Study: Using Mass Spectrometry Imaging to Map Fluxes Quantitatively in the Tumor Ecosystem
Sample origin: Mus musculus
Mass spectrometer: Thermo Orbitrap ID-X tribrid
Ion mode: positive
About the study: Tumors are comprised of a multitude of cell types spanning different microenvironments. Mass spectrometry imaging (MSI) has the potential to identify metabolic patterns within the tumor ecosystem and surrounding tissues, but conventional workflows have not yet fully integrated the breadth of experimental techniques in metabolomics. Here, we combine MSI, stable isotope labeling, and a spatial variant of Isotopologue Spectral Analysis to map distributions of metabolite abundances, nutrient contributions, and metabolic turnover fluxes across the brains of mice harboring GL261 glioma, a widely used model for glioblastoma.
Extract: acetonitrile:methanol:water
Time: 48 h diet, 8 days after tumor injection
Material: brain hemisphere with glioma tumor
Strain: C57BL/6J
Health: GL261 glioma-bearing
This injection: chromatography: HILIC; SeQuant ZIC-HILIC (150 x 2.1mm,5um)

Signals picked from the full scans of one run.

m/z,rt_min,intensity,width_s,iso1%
112.051,9.98,1.1e4,21,-
139.123,9.98,7.5e3,25,-
188.070,9.98,6.4e3,72,-
195.123,9.98,4.4e3,58,-
84.044,9.98,3.2e3,87,-
173.478,10.02,1.3e4,29,-
100.076,10.02,7.5e3,31,-
74.060,10.02,2.8e3,39,-
374.917,10.05,7.3e4,243,-
411.918,10.05,1.8e4,274,-
124.087,10.05,2.8e3,31,-
132.065,10.05,2.8e3,21,-
74.096,10.08,6.4e4,72,-
161.165,10.08,1.2e4,10,-
145.134,10.08,1.1e4,12,-
454.858,10.08,1.0e4,203,-
190.107,10.08,9.7e3,45,-
89.060,10.08,6.6e3,18,-
123.040,10.08,6.2e3,43,-
111.092,10.08,6.0e3,23,-
123.100,10.08,5.8e3,21,-
116.071,10.08,4.8e3,19,-
132.102,10.08,4.4e3,19,-
238.024,10.08,4.3e3,16,-
150.055,10.08,3.9e3,72,-
129.102,10.08,3.0e3,84,-
590.800,10.08,2.9e3,84,-
146.980,10.11,6.6e4,14,-
81.045,10.11,6.0e4,27,4
104.037,10.11,1.4e4,37,-
93.040,10.11,1.1e4,19,-
121.086,10.11,1.1e4,16,-
95.060,10.11,6.4e3,23,-
103.956,10.11,5.9e3,19,-
90.073,10.11,5.5e3,16,-
123.080,10.11,5.3e3,21,-
111.055,10.11,5.1e3,19,-
113.071,10.11,4.6e3,41,-
99.055,10.11,4.5e3,27,-
159.061,10.11,3.6e3,57,-
714.558,10.11,3.1e3,41,-
114.066,10.15,4.1e4,171,-
93.045,10.15,7.4e3,45,-
88.067,10.15,7.0e3,8,-
413.988,10.15,3.8e3,18,-
92.036,10.18,3.8e4,10,-
90.073,10.18,1.1e4,14,-
166.086,10.18,8.4e3,14,-
89.070,10.18,7.3e3,10,-
141.051,10.18,6.2e3,12,-
116.107,10.18,5.6e3,27,-
102.128,10.21,4.4e4,45,-
107.100,10.21,3.1e3,14,-
530.903,10.21,2.9e3,35,-
105.093,10.21,2.9e3,8,-
614.806,10.21,2.8e3,33,-
352.928,10.24,4.5e4,45,-
212.092,10.24,3.5e4,16,-
74.096,10.24,1.7e4,70,-
81.044,10.24,1.5e4,10,-
236.934,10.24,7.9e3,27,-
374.910,10.24,5.0e3,58,-
86.096,10.24,4.7e3,39,-
159.113,10.24,3.7e3,103,-
394.883,10.24,3.4e3,144,-
97.991,10.24,3.4e3,27,-
138.091,10.28,1.8e4,37,-
123.964,10.28,1.1e4,19,-
145.134,10.28,1.1e4,14,-
88.067,10.28,1.1e4,8,-
89.070,10.28,9.7e3,6,-
86.060,10.28,9.0e3,21,-
131.118,10.28,8.8e3,12,-
145.985,10.28,5.2e3,37,-
87.063,10.28,4.3e3,16,-
96.044,10.28,4.1e3,68,-
80.049,10.31,1.4e4,10,-
88.076,10.31,5.8e3,21,-
132.102,10.31,5.1e3,16,-
152.092,10.31,4.1e3,33,-
240.142,10.31,3.8e3,19,-
111.092,10.31,3.8e3,12,-
78.009,10.31,3.1e3,133,-
103.075,10.34,6.7e3,19,-
184.073,10.34,6.2e3,66,-
100.076,10.34,4.9e3,8,-
132.077,10.34,3.5e3,27,-
222.029,10.34,3.0e3,29,-
115.087,10.37,1.2e4,41,-
190.107,10.37,8.5e3,8,-
93.040,10.37,8.1e3,16,-
83.060,10.41,7.9e3,18,-
111.055,10.41,4.1e3,41,-
123.080,10.41,3.8e3,14,-
126.066,10.41,3.1e3,101,-
246.181,10.44,4.3e4,14,14
114.091,10.44,8.6e3,18,-
112.051,10.44,8.6e3,8,-
113.107,10.44,6.8e3,41,-
123.040,10.44,6.0e3,37,-
